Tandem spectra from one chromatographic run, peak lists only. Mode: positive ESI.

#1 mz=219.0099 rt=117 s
<moz>78.995 88.991 97.008 98.026 99.007 105.968 107.962 108.953 110.988 119.047 125.972 127.001 129.067 132.960 133.988 134.960 138.945 140.994 143.928 143.984 145.082 146.096 158.937 158.983 159.007 174.032 200.999 219.013</moz>
<y>5 9 5 7 13 4 8 6 3 5 4 4 5 7 4 6 6 13 8 59 8 8 11 5 100 4 6 4</y>

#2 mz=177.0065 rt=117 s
<moz>76.998 77.991 79.020 86.003 86.993 87.998 91.054 95.009 96.005 97.004 100.985 104.014 105.011 107.000 107.999 108.995 116.006 117.002 117.999 118.991 120.960 125.010 126.008 146.007 147.003</moz>
<y>7 3 2 35 14 6 3 100 33 9 2 43 12 2 3 3 16 10 8 2 2 5 5 6 4</y>

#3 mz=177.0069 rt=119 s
<moz>69.988 76.998 77.986 86.004 86.995 87.998 91.054 95.009 96.007 97.005 97.996 104.014 105.011 106.008 106.999 108.000 116.006 117.003 118.000 118.998 119.047 125.012 126.008 138.003 138.998 147.006 156.980 174.986</moz>
<y>3 9 3 47 22 17 12 100 32 15 5 75 12 5 5 6 30 24 18 3 4 14 22 4 4 13 6 6</y>

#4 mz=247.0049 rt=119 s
<moz>90.902 97.004 99.001 106.110 108.912 116.966 125.002 125.976 126.923 140.996 143.010 143.984 153.894 159.007 161.995 166.992 168.917 168.992 171.853 171.903 173.046 180.933 181.016 186.927 187.002 187.929 188.066 189.914</moz>
<y>14 12 9 4 7 4 39 11 4 25 72 29 39 100 4 5 35 27 4 88 5 6 4 98 84 9 4 30</y>

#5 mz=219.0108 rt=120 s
<moz>79.018 80.992 97.010 99.002 110.988 122.986 125.969 140.993 143.927 143.984 144.988 155.061 157.011 158.955 159.007 161.007 161.994 168.958 174.949 178.949 187.992 207.011 219.011</moz>
<y>7 4 4 4 3 6 3 17 3 44 3 3 5 11 100 3 3 12 3 2 2 3 9</y>

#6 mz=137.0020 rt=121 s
<moz>76.998 77.987 78.990 80.049 86.002 86.992 87.929 87.995 92.060 95.009 95.097 95.998 97.001 99.002 102.953 104.014 105.005 107.001 108.010 113.020 116.005 116.092 118.946 118.989 125.009 128.939 133.987</moz>
<y>10 53 2 6 25 62 4 6 8 100 4 93 4 4 6 42 3 4 4 4 15 3 10 3 6 3 2</y>

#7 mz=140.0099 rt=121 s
<moz>77.990 78.957 78.996 86.999 88.993 90.981 96.006 97.005 99.003 106.955 107.962 108.081 108.971 113.009 115.013 116.988 119.014 122.948 124.963 125.973 137.949</moz>
<y>19 4 82 12 41 12 15 100 84 14 12 12 13 8 14 14 9 11 55 10 8</y>

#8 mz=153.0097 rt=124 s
<moz>78.996 79.018 90.946 97.007 101.013 104.995 106.971 108.991 109.011 110.019 110.989 111.024 116.999 118.014 122.968 123.009 123.975 124.996 126.999 127.972 132.013 137.022 138.964 138.996 140.981 141.015 141.985 150.967</moz>
<y>57 9 15 100 23 42 5 5 13 34 7 6 7 12 11 39 8 9 7 6 11 6 7 17 32 35 20 7</y>

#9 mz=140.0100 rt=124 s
<moz>71.978 78.996 80.026 80.992 91.041 91.993 97.007 98.000 99.002 104.963 106.960 106.991 108.997 110.012 119.024 122.988 123.975 124.961 124.999 125.974 126.981 134.961 140.006</moz>
<y>7 9 11 9 10 13 100 21 36 13 11 9 9 23 6 8 6 20 18 6 13 7 9</y>

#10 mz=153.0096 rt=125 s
<moz>78.976 78.997 79.018 87.902 88.965 88.991 97.008 100.996 101.015 104.960 104.995 108.991 109.012 110.019 115.029 118.014 120.990 122.968 123.007 123.158 124.006 125.955 127.002 132.015 139.000 140.980 141.016 142.997</moz>
<y>3 27 3 3 4 5 100 6 15 9 13 4 9 7 3 4 3 16 11 3 3 3 9 3 10 19 17 5</y>

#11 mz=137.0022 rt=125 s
<moz>69.999 77.003 77.063 77.986 78.991 79.019 84.996 86.002 86.028 86.993 87.999 88.090 90.940 95.008 95.998 97.004 98.985 99.003 102.954 104.014 106.995 108.012 109.023 116.006 117.000 120.964 120.981 125.015</moz>
<y>3 3 3 26 5 2 3 42 4 93 10 4 2 100 49 2 6 3 2 45 4 3 3 15 2 3 2 4</y>

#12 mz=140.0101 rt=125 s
<moz>78.996 80.975 88.011 97.005 99.002 101.991 108.997 109.978 110.020 122.970 124.963 125.002 126.981 127.948 127.964</moz>
<y>42 20 16 100 46 14 17 14 43 25 52 33 14 12 20</y>

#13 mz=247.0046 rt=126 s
<moz>90.904 97.007 99.001 108.912 109.981 123.006 125.003 125.969 126.923 127.987 138.982 140.997 143.011 143.983 153.896 157.012 159.007 159.113 167.007 168.916 168.990 171.905 171.978 186.928 187.000 189.915 204.936 205.017</moz>
<y>12 7 8 16 11 7 27 7 11 7 4 25 57 21 42 12 100 5 6 39 23 57 10 80 37 4 10 4</y>

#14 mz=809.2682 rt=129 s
<moz>85.026 119.050 121.065 123.044 127.038 137.058 141.052 147.045 148.054 149.059 165.054 167.071 175.043 179.071 183.064 189.129 193.049 194.052 197.078 207.065 211.059 212.056 225.047 225.076 226.081 243.087 244.091 417.180</moz>
<y>3 10 10 3 3 14 3 16 2 13 28 10 4 16 5 2 26 2 18 6 29 2 2 38 4 100 11 9</y>

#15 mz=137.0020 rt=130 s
<moz>69.988 77.990 79.021 86.003 86.992 87.992 94.046 95.009 95.998 104.014 104.997 116.006 116.995 118.950 118.995 120.959 125.010</moz>
<y>3 25 3 16 65 6 4 100 99 41 5 7 5 4 3 3 18</y>

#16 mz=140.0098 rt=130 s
<moz>78.996 88.991 92.975 97.006 99.003 106.966 108.990 110.010 118.989 122.966 123.965 125.959</moz>
<y>39 8 7 100 52 8 9 24 11 6 5 13</y>

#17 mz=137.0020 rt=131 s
<moz>71.006 77.988 78.995 80.013 86.003 86.992 87.984 87.997 91.898 94.041 95.009 95.999 97.008 99.004 104.013 105.013 107.000 109.989 116.004 117.993 120.964</moz>
<y>2 16 4 3 28 70 3 8 2 2 67 100 4 5 38 6 3 3 34 3 2</y>

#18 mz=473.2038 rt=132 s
<moz>73.025 79.020 84.990 85.028 97.030 103.055 109.027 111.080 115.039 121.101 129.092 134.956 135.041 136.972 140.066 145.047 151.045 163.041 165.011 203.068 247.086 275.130 287.007 359.078 395.061 395.167 455.132 473.203</moz>
<y>12 100 7 16 20 7 10 7 21 11 10 6 12 8 6 10 8 13 9 6 7 9 7 6 8 15 21 25</y>

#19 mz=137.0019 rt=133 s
<moz>77.987 78.892 78.995 82.977 86.002 86.992 87.928 87.997 92.028 93.053 94.987 95.009 95.129 95.998 97.005 98.993 100.942 104.013 104.996 107.001 109.003 116.004 125.007 126.008 132.962</moz>
<y>20 2 5 3 29 99 5 7 3 3 4 100 5 92 3 4 2 57 3 5 3 8 5 3 3</y>

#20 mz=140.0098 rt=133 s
<moz>76.964 80.993 88.990 90.983 94.976 97.008 99.003 104.958 107.960 111.006 115.019 117.013 119.015 122.023 124.967 125.973 127.944</moz>
<y>6 14 21 8 10 100 88 6 9 13 24 7 9 7 24 31 6</y>

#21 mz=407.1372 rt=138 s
<moz>79.020 91.054 93.069 95.048 97.035 103.054 105.044 121.065 122.068 131.048 132.053 149.060 150.062 227.071 311.111</moz>
<y>100 7 12 4 2 18 3 36 4 9 3 43 3 3 2</y>

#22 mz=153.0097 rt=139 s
<moz>72.938 74.933 78.997 84.007 88.988 89.905 90.976 92.947 93.969 97.007 101.013 101.096 102.009 104.994 108.990 110.017 111.017 118.017 123.010 125.939 126.996 131.995 138.999 140.978 141.020 141.986 142.976 143.961</moz>
<y>4 7 13 3 6 4 4 3 3 100 8 5 4 9 6 7 6 23 7 4 3 4 3 13 16 9 3 3</y>

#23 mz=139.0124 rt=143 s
<moz>74.981 78.997 79.021 79.971 88.990 95.009 95.992 96.936 97.008 97.992 100.997 104.964 104.994 109.012 109.993 115.018 118.020 120.003 125.955 125.993 126.996 132.967</moz>
<y>4 22 9 4 7 5 3 3 100 8 5 4 7 3 2 4 5 3 3 3 4 3</y>

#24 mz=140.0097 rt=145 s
<moz>78.996 80.994 86.990 87.987 92.994 96.984 97.007 98.022 99.004 101.992 105.959 106.009 106.950 109.010 110.009 110.984 115.017 118.017 120.988 124.964 124.998 125.063 125.145 125.973 126.980 127.955 134.953</moz>
<y>96 20 30 26 14 27 100 32 59 17 19 19 38 21 30 16 21 20 52 61 20 17 15 11 20 14 12</y>

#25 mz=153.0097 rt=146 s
<moz>72.928 78.997 79.021 88.992 90.978 92.010 96.985 97.007 100.989 101.013 104.957 104.995 110.019 111.022 115.017 116.995 118.016 122.854 122.972 123.009 123.974 138.961 139.001 140.980 141.016 141.932 141.987 150.968</moz>
<y>4 21 14 14 12 4 3 100 4 30 4 13 23 6 8 3 9 3 9 14 5 6 5 22 17 4 19 6</y>

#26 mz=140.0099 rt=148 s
<moz>78.997 79.011 79.982 88.991 90.986 95.011 97.008 98.950 99.003 101.992 104.992 106.954 115.018 117.015 119.003 124.973 125.001 125.971 127.988</moz>
<y>10 8 8 15 6 8 91 6 100 20 4 8 17 12 13 7 15 26 6</y>

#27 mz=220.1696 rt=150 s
<moz>79.050 91.052 93.070 105.046 105.071 115.059 117.012 120.086 121.031 121.105 125.960 130.928 134.956 140.995 143.982 144.968 145.977 147.083 151.927 155.974 159.008 160.012 160.947 161.004 162.969 163.990 164.109 179.019</moz>
<y>10 34 13 13 45 11 18 10 12 13 9 9 28 11 25 12 49 13 10 16 38 10 22 100 11 24 9 8</y>

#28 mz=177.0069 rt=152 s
<moz>69.979 76.998 77.987 78.987 86.003 86.996 87.999 88.997 95.009 96.006 97.003 102.951 104.014 105.013 106.011 107.000 107.995 108.009 108.994 116.006 117.004 118.000 118.992 125.010 126.010 127.008 146.007 147.007</moz>
<y>3 11 6 3 38 27 12 2 100 38 16 3 67 15 5 3 3 2 7 29 22 13 3 15 8 4 7 16</y>

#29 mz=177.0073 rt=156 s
<moz>76.998 77.988 78.986 79.020 86.003 86.995 88.001 95.009 96.005 97.004 97.996 104.014 105.013 106.014 107.000 108.995 116.005 117.003 118.001 118.949 125.011 126.007 146.008 147.006</moz>
<y>5 4 3 2 22 17 6 100 25 6 6 48 9 2 5 2 24 12 8 2 13 10 8 11</y>

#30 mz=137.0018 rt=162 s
<moz>73.980 77.987 78.981 79.962 80.013 86.003 86.993 87.929 87.985 87.997 94.043 95.008 95.999 97.004 98.000 98.996 104.014 105.005 108.997 113.003 116.005 125.011 127.007</moz>
<y>5 54 3 2 7 18 66 4 4 9 2 100 79 6 3 3 49 3 3 3 6 12 2</y>

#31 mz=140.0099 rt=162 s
<moz>76.960 77.952 78.996 80.999 81.031 89.975 90.986 97.008 98.002 99.003 108.998 120.994 122.950 122.968 124.962 125.000 125.035 125.975 125.998 127.931</moz>
<y>6 9 38 6 9 7 20 100 16 65 18 17 8 13 36 10 14 15 4 7</y>

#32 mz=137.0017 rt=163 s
<moz>75.992 76.997 77.987 78.011 78.992 81.035 84.086 86.003 86.992 87.929 95.008 95.998 97.000 97.993 99.005 101.049 104.014 105.007 107.002 107.066 108.008 109.972 116.005 119.922 125.010</moz>
<y>4 11 17 5 2 3 2 21 60 3 100 70 6 2 3 3 67 3 2 2 5 3 26 2 4</y>

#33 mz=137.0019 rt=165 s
<moz>72.990 73.983 74.975 76.998 77.986 78.057 79.962 86.002 86.993 87.927 87.998 95.009 95.877 95.999 97.000 98.981 99.005 100.935 101.005 101.997 104.015 107.002 109.986 116.005 118.948</moz>
<y>6 4 5 3 31 3 3 20 91 12 5 100 2 93 6 3 3 4 2 2 38 6 2 21 3</y>

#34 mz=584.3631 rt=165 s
<moz>85.029 93.069 97.028 97.104 107.084 123.116 125.095 135.119 145.055 147.116 149.131 151.110 159.120 163.061 163.111 165.126 171.102 179.145 189.113 195.139 255.114 277.216 285.170 293.211 295.229 339.180 351.186 357.191</moz>
<y>29 16 24 22 13 18 28 14 14 15 22 14 25 56 17 14 16 26 22 47 20 100 26 32 73 31 14 37</y>

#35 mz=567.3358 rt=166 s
<moz>73.028 85.027 91.038 93.053 93.073 97.027 97.104 125.095 127.039 131.084 133.102 135.118 145.051 151.113 161.132 163.060 171.103 177.129 193.123 195.139 211.135 213.149 255.104 277.215 287.182 293.210 295.225 339.178</moz>
<y>27 47 56 31 34 36 21 31 33 22 24 27 46 38 34 66 25 20 26 47 41 38 34 100 26 37 72 53</y>

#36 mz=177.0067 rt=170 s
<moz>76.995 77.991 86.002 87.002 87.995 95.008 96.005 97.005 104.014 105.013 107.000 107.996 108.997 116.006 117.004 117.993 125.011 126.008 137.007 138.001 146.008 147.005</moz>
<y>2 4 24 6 5 100 25 9 28 6 4 2 4 13 16 4 8 4 2 3 4 2</y>

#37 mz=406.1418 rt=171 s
<moz>107.086 193.028 194.037 230.038 231.045 232.052 233.056 234.032 244.052 245.059 246.054 248.050 258.069 259.069 260.059 270.069 272.082 273.096 274.098 300.114 318.125 319.128 320.123 321.110 322.119 328.150 364.130 406.142</moz>
<y>6 4 3 7 17 18 5 13 17 8 6 3 26 3 4 3 5 3 6 4 100 10 4 12 5 3 16 15</y>

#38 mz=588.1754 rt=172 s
<moz>98.983 124.999 232.051 244.052 245.058 258.068 282.008 284.082 302.092 302.130 317.119 328.146 329.150 330.143 346.157 347.161 348.155 349.147 392.163 408.112 426.123 434.173 435.175 500.160 501.165 502.158 546.168 588.178</moz>
<y>4 22 5 9 5 5 14 5 4 7 4 20 4 4 100 19 20 5 4 5 15 21 4 67 11 8 7 74</y>

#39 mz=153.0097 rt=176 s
<moz>74.931 78.993 88.981 89.902 90.902 90.949 90.978 97.007 98.990 101.015 108.989 109.012 111.023 117.000 118.017 122.994 123.007 124.988 126.983 132.014 132.975 134.917 137.927 139.000 140.979 141.013 142.996 143.019</moz>
<y>20 23 14 11 17 13 14 100 6 14 12 43 10 10 16 16 22 11 20 11 16 7 7 12 45 14 12 9</y>

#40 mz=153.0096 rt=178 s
<moz>78.996 84.937 90.948 90.976 97.008 102.990 104.990 108.990 109.009 110.019 115.020 118.017 123.006 123.982 125.001 125.105 137.934 140.978 141.017 141.990 142.996</moz>
<y>14 7 7 16 100 20 6 12 10 17 17 31 19 6 3 7 7 15 7 7 5</y>

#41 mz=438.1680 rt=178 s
<moz>198.092 199.097 200.072 201.080 202.090 218.034 219.044 230.038 232.051 233.060 234.067 235.066 236.048 237.049 238.044 244.051 258.068 262.065 300.117 318.126 319.131 320.119 321.111 332.143 347.137 364.132 406.141 420.164</moz>
<y>22 14 13 9 6 5 5 7 19 18 73 8 45 9 5 11 7 8 12 100 11 6 13 29 5 51 35 8</y>

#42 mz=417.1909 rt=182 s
<moz>159.080 173.096 183.079 187.077 201.090 202.096 205.087 215.108 216.114 217.085 229.085 241.124 243.104 244.109 245.114 259.095 259.132 260.106 260.139 261.110 271.096 285.113 287.132 313.108 331.118 332.123 399.184 417.193</moz>
<y>7 3 5 4 7 7 3 5 3 5 4 3 4 8 3 5 38 5 6 4 7 3 3 3 100 17 3 12</y>

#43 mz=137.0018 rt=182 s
<moz>76.997 77.989 78.012 80.884 86.002 86.967 86.992 87.929 88.000 90.860 90.946 94.987 95.009 95.902 95.997 96.997 99.007 102.953 103.986 104.014 108.012 109.990 116.007 116.151 116.992 120.960 125.008 128.019</moz>
<y>7 27 3 3 29 7 56 7 13 2 3 7 100 3 60 2 7 8 3 50 6 3 20 4 3 3 6 5</y>

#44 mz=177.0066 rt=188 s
<moz>77.987 86.004 86.993 87.992 95.009 96.006 97.004 102.951 104.014 105.013 106.011 108.994 116.006 117.002 117.999 118.994 124.994 125.011 126.007 146.007 147.005</moz>
<y>5 16 12 7 100 17 8 2 28 11 3 3 14 12 3 3 2 9 5 6 6</y>

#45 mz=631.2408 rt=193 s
<moz>114.055 119.052 130.046 142.051 196.097 197.096 231.052 232.047 238.121 242.104 258.067 272.087 302.132 303.135 356.152 386.712 387.103 390.204 454.253 499.243 511.249 543.160 543.226 544.232 545.225 553.257 589.237 631.243</moz>
<y>15 4 7 25 19 5 5 5 6 6 4 4 15 5 4 4 4 4 4 5 5 5 100 32 26 5 11 68</y>

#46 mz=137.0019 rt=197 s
<moz>72.990 76.997 77.988 79.020 86.002 86.967 86.993 87.996 93.056 95.008 95.105 95.133 95.999 96.103 97.003 98.983 103.960 103.990 104.016 104.100 105.002 106.007 108.014 116.007 118.947 118.992 120.962 122.965</moz>
<y>3 3 18 7 32 6 57 4 3 100 3 2 80 3 22 3 3 9 54 3 3 5 3 20 7 2 2 3</y>

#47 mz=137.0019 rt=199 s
<moz>70.979 73.980 77.988 79.004 85.864 86.002 86.992 87.997 95.009 95.998 97.005 102.955 104.013 105.014 107.991 109.014 116.008 116.998 122.962 125.008</moz>
<y>3 5 29 3 2 23 89 8 67 100 8 2 53 6 6 3 15 5 2 5</y>

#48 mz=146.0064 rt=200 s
<moz>70.958 71.931 76.998 77.987 79.001 86.001 86.992 87.903 88.971 90.947 95.009 95.975 95.999 96.987 99.006 100.943 104.014 106.924 106.980 107.958 108.959 120.921 124.990 126.973 127.972 133.922 134.920 136.937</moz>
<y>18 13 6 18 5 12 33 5 16 13 100 6 44 6 6 12 55 6 8 5 6 5 5 8 5 6 34 5</y>

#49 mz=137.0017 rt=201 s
<moz>70.979 77.053 77.987 78.015 80.011 82.985 86.004 86.970 86.993 87.929 87.988 88.993 90.001 95.008 95.997 97.000 97.995 99.007 99.997 100.990 104.014 107.000 108.996 116.006 116.869 118.938 120.003 125.010</moz>
<y>2 3 18 3 3 3 26 2 81 4 3 4 4 100 58 2 2 3 3 3 38 6 2 13 3 2 4 12</y>

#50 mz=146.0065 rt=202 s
<moz>70.958 71.927 72.932 73.935 74.953 76.997 77.955 77.982 80.099 86.004 86.992 88.969 90.949 92.943 95.008 95.058 95.999 100.940 104.015 106.927 108.956 115.974 116.908 118.929 132.927 134.919 136.918 138.937</moz>
<y>7 11 11 4 6 8 7 6 11 27 51 4 22 6 100 8 22 8 41 8 16 8 10 7 9 19 10 5</y>

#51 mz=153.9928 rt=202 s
<moz>72.939 76.928 77.052 79.021 87.906 88.970 90.905 90.946 97.007 101.014 108.990 110.016 123.002 123.977 124.004 125.004 141.068</moz>
<y>24 25 7 100 4 8 6 13 23 10 4 10 8 8 12 10 14</y>

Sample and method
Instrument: Maxis II HD Bruker q-TOF
Run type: standard
Dataset: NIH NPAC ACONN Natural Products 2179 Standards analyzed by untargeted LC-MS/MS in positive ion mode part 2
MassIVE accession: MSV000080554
